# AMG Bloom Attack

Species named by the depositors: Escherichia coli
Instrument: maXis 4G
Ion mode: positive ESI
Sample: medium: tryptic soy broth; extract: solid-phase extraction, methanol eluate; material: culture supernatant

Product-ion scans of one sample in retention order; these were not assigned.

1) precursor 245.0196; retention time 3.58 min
84.9200=8
85.0395=7
98.0027=11
98.0184=13
105.0246=18
116.9437=12
120.0265=26
132.0109=11
149.9778=11
152.9924=12
154.0045=11
155.0110=11
179.9404=10
181.0175=11
185.9329=10
185.9708=9
197.9827=12
198.1026=16
200.0140=11
216.0702=6
217.0105=11
224.0253=12
225.0337=11
234.9435=9
242.0288=11
245.0175=100

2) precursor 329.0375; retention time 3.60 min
84.0090=6
86.0567=13
93.0280=7
93.9860=10
105.0189=11
111.0212=6
119.9902=10
136.0208=8
148.0085=91
148.0314=9
148.9472=7
149.0077=13
151.0536=9
156.0095=9
170.0673=12
176.9673=6
178.9735=8
185.0837=7
191.9487=6
196.9930=6
197.0358=8
208.0016=100
209.0122=6
213.0297=8
213.0647=17
217.0535=7
218.9593=6
221.9230=8
222.0004=7
226.9940=6
242.9508=6
244.0211=21
305.0516=7
311.0744=7
327.0182=7
329.0393=93

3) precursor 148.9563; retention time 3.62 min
82.9777=1
92.9881=1
97.9907=1
120.9743=32
121.9764=4
131.9430=1
131.9854=1
148.9565=100

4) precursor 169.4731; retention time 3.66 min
79.9768=51
83.0466=21
84.0066=60
95.0382=51
103.9924=79
113.0541=51
119.9750=55
124.9762=51
127.9928=64
129.9548=60
139.9185=38
143.0572=40
144.9916=49
148.9535=41
151.0216=41
152.9664=40
159.9695=55
160.0049=100

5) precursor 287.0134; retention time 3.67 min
83.0485=6
86.0574=10
97.9779=7
110.0202=35
116.0229=9
117.0070=4
125.9944=6
129.0074=4
129.9553=5
130.0082=7
144.0148=8
150.9465=6
153.0283=6
155.0191=5
160.0017=4
169.0211=4
178.0578=9
180.9244=7
187.0027=6
199.0044=12
200.0187=6
208.0274=6
212.9583=4
218.0091=4
223.0486=9
235.1043=6
239.0281=4
244.9767=43
246.9754=4
251.0363=8
251.0592=4
252.0411=5
252.9838=4
254.0142=6
263.9942=5
287.0129=100

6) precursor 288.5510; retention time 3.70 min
84.0047=8
93.0033=10
96.0013=8
97.0249=11
110.0194=22
116.0186=100
117.0168=12
129.0109=8
131.0274=14
136.0091=13
146.0290=9
147.0288=8
151.0133=9
156.0147=8
156.9988=9
161.0395=11
178.0073=8
178.0497=9
186.0081=21
187.0084=12
191.9193=8
191.9908=13
206.0374=9
214.0642=22
215.0393=8
215.9808=9
217.0482=12
223.0561=65
237.0274=8
242.0466=32
243.0439=8
245.9718=19
251.0365=20
251.0566=16
265.3065=10
287.0129=42

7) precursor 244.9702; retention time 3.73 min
80.9988=8
111.9809=10
115.9474=7
120.0275=40
123.0443=9
130.0120=9
136.9612=9
154.0064=31
154.8610=5
175.9416=7
181.0145=17
187.9797=8
213.9285=10
214.9922=9
218.9106=7
220.9388=6
221.9871=13
227.1315=6
244.9690=100

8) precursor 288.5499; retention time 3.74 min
86.0577=41
93.0052=12
105.9865=14
110.0212=90
115.0047=12
116.0180=100
124.0144=10
124.0307=12
151.0588=15
151.9455=10
163.0506=11
166.0263=9
171.0376=14
173.0179=18
178.0549=53
179.0480=10
183.0605=14
194.0477=10
194.9471=11
214.0338=11
217.9821=11
221.0637=10
223.0609=16
230.9712=8
242.0526=10
243.9825=16
245.9731=11
251.0407=60
251.0764=9
256.8221=15
260.8991=9
261.9812=12
266.0047=10
278.8091=17
286.8379=13
286.9785=10

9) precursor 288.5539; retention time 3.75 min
86.0569=8
97.9507=8
110.0214=100
111.0237=7
115.0034=8
116.0218=50
131.0315=7
136.0247=11
139.0228=8
149.9427=11
159.0130=9
162.0506=10
169.0603=7
169.9428=8
177.0440=6
178.0555=10
178.1363=8
186.0015=10
209.0267=7
211.0517=7
214.0298=7
223.0529=36
224.0571=7
233.0368=19
234.0067=8
234.0352=11
242.0193=10
242.0490=23
244.9415=7
244.9715=8
245.0215=13
245.0564=7
251.0388=15
252.0542=11
269.8712=8
287.0025=16

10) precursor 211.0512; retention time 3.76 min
84.0413=1
86.0417=4
86.0570=11
98.0165=8
99.0198=3
102.9241=1
110.0230=2
114.0413=4
138.0661=7
150.0067=2
151.0540=2
152.9903=2
154.0020=9
155.0069=3
155.0885=2
167.0878=2
168.0010=2
169.0045=2
183.0692=6
184.0471=3
184.0694=2
186.9865=2
190.8718=2
194.0327=2
198.0138=3
198.9868=2
209.0397=2
211.0506=100

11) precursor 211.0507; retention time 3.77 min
83.0507=2
84.9883=2
86.0214=2
86.0580=11
86.1173=1
97.0199=2
105.0252=1
108.9791=1
114.0378=2
125.0413=2
125.9859=1
126.9820=2
127.0243=2
138.0673=2
154.0057=4
155.0888=2
168.0563=1
183.0681=2
183.0875=2
194.0321=2
195.0413=2
205.9446=1
211.0512=100

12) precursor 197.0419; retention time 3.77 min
98.0145=12
100.0317=1
107.0007=2
124.0198=1
124.0653=2
127.9642=1
130.0065=2
136.0522=1
139.0044=2
140.9860=3
141.0302=2
141.0775=2
142.0809=2
151.9980=2
152.0439=3
153.9990=4
155.0051=1
166.9458=2
169.0600=16
172.8889=3
174.8915=2
176.0182=3
176.9437=1
176.9965=3
180.0189=2
181.0286=3
186.9514=3
191.9357=2
197.0422=100

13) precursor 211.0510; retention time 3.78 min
84.9217=3
86.0585=15
98.0153=18
99.0382=2
114.0402=8
122.0198=2
124.9801=2
125.9777=3
127.0309=5
138.0500=2
138.0690=8
139.9886=3
154.0004=8
155.0991=4
165.0040=2
168.0048=5
183.0713=6
186.9960=6
205.8288=3
211.0496=100

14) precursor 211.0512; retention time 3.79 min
86.0305=4
86.0590=10
87.0624=2
98.0160=6
100.0321=2
109.0113=1
114.0419=6
118.9955=2
122.0369=3
123.0607=2
127.0298=2
138.0671=7
138.9691=3
148.0163=2
149.9984=2
150.9502=2
150.9844=2
153.0065=2
154.0067=15
155.0187=2
155.0880=2
155.9992=3
171.0365=3
172.9511=4
178.0860=2
183.0669=15
188.8714=2
192.0539=3
196.0450=3
211.0517=100

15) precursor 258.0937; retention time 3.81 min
80.9036=5
86.0432=11
86.0594=57
87.0385=5
106.9965=6
127.0604=12
127.9923=5
128.0619=7
129.0383=6
129.9772=9
130.0062=3
132.0438=100
133.0466=16
152.9991=3
169.0688=8
170.0437=3
189.9941=4
197.0414=5
198.0386=6
203.9109=5
212.1094=19
213.1100=5
231.8471=5
236.9236=3
254.3195=8
254.9052=4
258.0916=5

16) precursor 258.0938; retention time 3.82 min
86.0578=59
109.0552=3
127.0553=18
132.0439=100
133.0466=7
212.1125=3
243.0065=2

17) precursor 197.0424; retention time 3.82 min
79.0177=4
86.0558=6
98.0184=10
100.0361=6
101.0365=2
110.0214=5
115.0212=3
124.0582=4
124.9792=3
127.0347=4
131.9391=4
134.9451=3
141.8864=4
154.0048=5
154.8705=4
154.9190=5
158.9898=6
169.0620=24
172.9964=5
174.9507=3
178.9348=3
181.0162=3
186.0037=6
197.0432=100

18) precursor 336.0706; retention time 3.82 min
79.0227=4
84.0436=5
85.0581=6
86.0630=3
104.0082=4
108.0037=3
116.0201=3
118.9984=17
121.0046=3
122.9874=14
126.9164=4
127.0309=3
132.0237=4
136.0163=92
137.0165=7
154.0098=3
155.0699=4
157.1861=3
164.9831=29
165.9859=3
182.0019=100
183.0045=3
210.0530=3
213.0677=4
232.0561=3
233.0558=3
244.0231=7
256.0170=3
258.9169=5
261.0147=3
273.8622=3
278.9186=3
290.0897=5
291.0388=6
295.0288=5
334.3628=3

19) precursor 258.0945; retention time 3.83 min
86.0588=77
125.0130=2
127.0555=29
128.0614=3
132.0441=100
133.0493=4
136.0195=4
155.0166=3
212.1114=7
215.9612=3
224.9428=2
236.9517=2
240.0889=3
258.0917=5

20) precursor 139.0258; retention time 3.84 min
97.9892=8
98.9434=7
109.0261=26
121.0238=43
122.0031=8
122.0284=12
127.0070=6
139.0254=100

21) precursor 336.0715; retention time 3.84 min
85.0554=11
118.9939=12
122.9864=20
124.0560=6
127.1531=7
132.9931=5
135.9841=6
136.0153=100
137.0143=5
138.0439=5
143.0574=9
146.9534=5
146.9801=16
152.9981=5
156.0096=12
156.0825=6
164.9838=24
182.0014=94
183.0042=5
184.0006=5
195.0143=9
201.0364=11
212.0116=5
238.9749=5
244.0219=5
244.0626=6
254.9282=6
257.9589=7
263.9792=5
291.0848=5
292.0136=5
308.0703=6
312.9702=10
313.9379=5
330.9853=6
334.0556=6

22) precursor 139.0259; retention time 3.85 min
94.0097=4
96.0276=5
121.0231=13
139.0267=100

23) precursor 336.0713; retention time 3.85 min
84.0107=14
91.0107=12
95.0057=12
116.0196=20
118.0165=13
118.9962=11
130.0140=9
133.9139=8
136.0153=58
144.0609=12
146.9800=18
151.9417=12
155.0733=9
156.0318=11
160.9938=8
164.9621=10
164.9813=23
175.9146=9
180.9533=10
182.0011=100
199.9504=8
212.0107=16
227.0050=9
229.0529=10
244.0361=11
251.0379=11
261.0211=9
268.9109=10
284.9664=10
307.0098=9
309.0084=10
313.9225=9
316.0648=10
322.7291=9
329.0191=12
333.8851=11

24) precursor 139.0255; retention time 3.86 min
83.0212=2
96.0245=6
96.8559=5
96.9888=4
109.0288=12
110.0324=4
121.0012=5
121.0246=27
125.0138=5
125.9634=6
139.0260=100

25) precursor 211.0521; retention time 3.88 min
84.9262=2
86.0576=25
98.0180=3
102.9256=4
110.0161=2
113.0170=1
127.0356=1
135.9787=2
138.0685=5
138.9941=2
152.9946=1
154.0018=4
154.9821=2
155.0775=3
167.9876=2
168.8758=2
183.0705=7
193.1067=2
194.0178=3
194.0390=2
195.0047=1
204.8939=2
209.0366=2
211.0528=100

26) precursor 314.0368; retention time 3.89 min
96.8775=6
125.0101=9
129.0469=15
141.9555=5
145.9507=10
148.9922=8
149.9969=8
161.9274=14
164.9627=6
174.9656=10
176.9466=10
177.9188=8
184.0295=6
185.9713=8
194.7709=5
209.0075=9
224.0264=8
241.9907=8
242.9935=7
249.9435=7
256.0164=8
258.9084=7
264.3275=11
266.8114=6
272.0214=7
285.0965=5
287.8319=12
288.9715=6
289.8153=7
311.9658=5
314.0383=100

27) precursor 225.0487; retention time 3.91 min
83.9162=34
91.0126=73
96.9864=54
98.9315=37
104.9891=73
115.8838=54
121.0303=90
124.0365=59
149.9738=100
163.8738=76
177.9768=41
178.0837=63
191.0984=39
197.0182=49
197.0422=61
202.9336=49
202.9699=61
203.1900=34
206.9242=41
218.9587=37

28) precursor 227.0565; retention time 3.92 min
75.9124=3
84.0103=4
120.0412=4
121.0239=15
122.0255=4
128.0123=3
129.9792=2
130.8649=3
130.9068=3
131.9168=5
139.0253=8
141.0061=2
142.0220=4
145.8878=3
146.0234=2
154.0877=5
157.0317=3
169.0234=5
177.9614=5
179.8815=3
179.9393=2
181.0307=6
182.0048=4
182.0445=4
195.0206=4
196.0075=4
197.0154=4
199.0564=4
202.9763=5
206.9302=4
211.0289=7
212.0332=3
216.1021=4
227.0564=100

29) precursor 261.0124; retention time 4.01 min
98.0193=7
107.0023=12
132.0456=4
136.0224=25
145.9977=9
149.9935=7
153.0050=14
159.9402=8
160.9982=6
161.9398=8
163.0454=9
164.8551=5
170.8945=8
206.9563=9
209.9368=7
216.9989=4
221.7874=5
224.9725=7
228.9757=8
233.0741=7
242.7970=17
242.9635=5
243.0144=6
261.0112=100

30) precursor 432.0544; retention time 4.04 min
91.0170=5
107.0407=14
110.9971=3
114.9978=2
119.0344=100
120.0365=14
121.9539=2
128.9952=4
133.0099=2
135.0220=41
136.0211=4
137.0317=2
147.0041=3
176.0065=2
226.0331=2
266.9975=4
281.0193=10
317.9467=3
354.3857=2
415.0309=3
416.0398=7

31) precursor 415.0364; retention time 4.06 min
83.0119=3
84.9916=2
107.0409=6
119.0341=100
120.0379=14
135.0230=17
147.0021=2

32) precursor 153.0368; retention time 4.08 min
85.0221=10
96.0430=11
97.9732=15
109.0527=5
111.0106=8
113.9187=7
114.9833=9
116.9239=10
118.9660=13
123.0344=12
125.0375=12
130.9182=12
135.0373=12
138.9635=9
153.0380=100

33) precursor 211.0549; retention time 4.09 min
82.0281=2
86.0587=16
98.0199=10
113.0265=3
114.0461=2
122.0315=2
123.0601=2
135.0520=2
138.0669=9
143.9145=2
148.9921=2
154.0099=9
155.0096=2
163.9979=2
167.0797=2
169.0057=3
183.0697=4
184.0816=5
188.9830=4
194.0363=2
201.0774=2
201.9001=3
211.0549=100

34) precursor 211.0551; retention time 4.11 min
86.0592=12
94.0271=2
98.0204=5
114.0422=2
138.0543=2
138.0744=7
139.9292=2
140.0864=6
150.9753=2
152.0048=2
153.0391=2
154.0104=12
155.0107=4
167.0543=2
176.9780=2
180.9973=1
181.0555=2
182.0481=1
183.0732=3
184.9944=2
189.0265=2
191.9707=1
192.0483=2
192.9478=3
195.0300=2
211.0544=100

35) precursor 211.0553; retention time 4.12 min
86.0620=20
87.0634=2
98.0175=5
114.0458=3
122.0460=2
125.0208=3
133.9632=3
138.0445=1
138.0730=5
139.0690=2
146.0071=1
149.8766=3
151.8685=2
154.0091=5
155.0449=2
155.0827=2
155.9828=1
160.0329=1
165.0067=2
166.0512=3
168.0103=3
183.0727=11
184.0760=2
185.0857=3
195.0281=2
211.0549=100

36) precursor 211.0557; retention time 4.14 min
86.0594=9
87.0585=2
98.0176=14
99.0182=4
110.0147=3
114.0408=13
122.0600=4
127.0345=2
133.9183=4
137.0095=3
138.0756=3
150.0631=3
150.9823=3
154.0083=7
155.0179=2
155.0871=3
159.0239=3
166.0200=3
167.0099=3
167.0570=2
167.9970=2
183.0547=3
183.0745=18
186.9916=4
191.0346=3
194.0445=2
211.0571=100

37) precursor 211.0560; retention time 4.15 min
84.9196=2
86.0619=10
87.0682=4
98.0165=5
99.0185=3
109.0197=4
111.9985=2
113.9999=3
114.0417=11
116.9145=2
125.0161=2
138.0718=8
143.0585=2
149.9994=2
153.9966=3
158.9376=2
163.9382=3
164.0061=4
164.0342=2
168.0045=2
169.0020=3
172.0063=2
183.0780=3
184.0676=3
186.9996=5
188.9860=2
196.9072=3
211.0559=100

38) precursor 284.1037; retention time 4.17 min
81.0369=7
86.0383=5
86.0610=100
90.9385=5
95.0208=9
115.0051=5
115.0376=8
121.0492=8
126.0022=8
130.0143=4
132.0450=54
133.0466=7
135.0627=13
136.8755=7
136.9915=6
153.0608=11
161.9458=5
173.0561=6
177.0237=4
178.8143=7
181.0230=6
183.0052=6
187.9887=7
197.0392=7
205.9673=9
210.9403=7
211.9497=8
216.9572=6
220.7930=8
228.9646=8
248.7796=7
258.9300=5
263.0154=13
268.9769=11
274.0007=8

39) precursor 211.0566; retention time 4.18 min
82.0309=1
86.0615=15
87.0633=2
98.0183=13
108.9949=1
114.0455=5
126.0119=2
127.0343=1
129.9228=2
138.0737=2
141.0439=1
151.9978=2
153.0056=1
154.0002=4
155.0915=2
166.0499=1
168.0877=2
183.0748=6
184.0747=1
184.9440=3
185.0862=2
186.9970=1
192.1048=2
192.8114=2
193.0628=2
194.0480=2
194.9557=3
211.0573=100

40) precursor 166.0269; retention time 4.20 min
84.9243=32
93.0212=6
95.0324=15
97.9461=10
102.9282=12
103.0102=9
107.0196=23
111.9977=13
120.0307=18
122.0313=10
122.0470=13
124.0342=100
125.0289=9
125.9100=10
125.9308=9
126.1033=8
126.9985=9
137.0132=10
137.0560=10
138.0708=11
139.0621=35
149.0220=9
151.0261=6
153.9971=11
166.0300=76
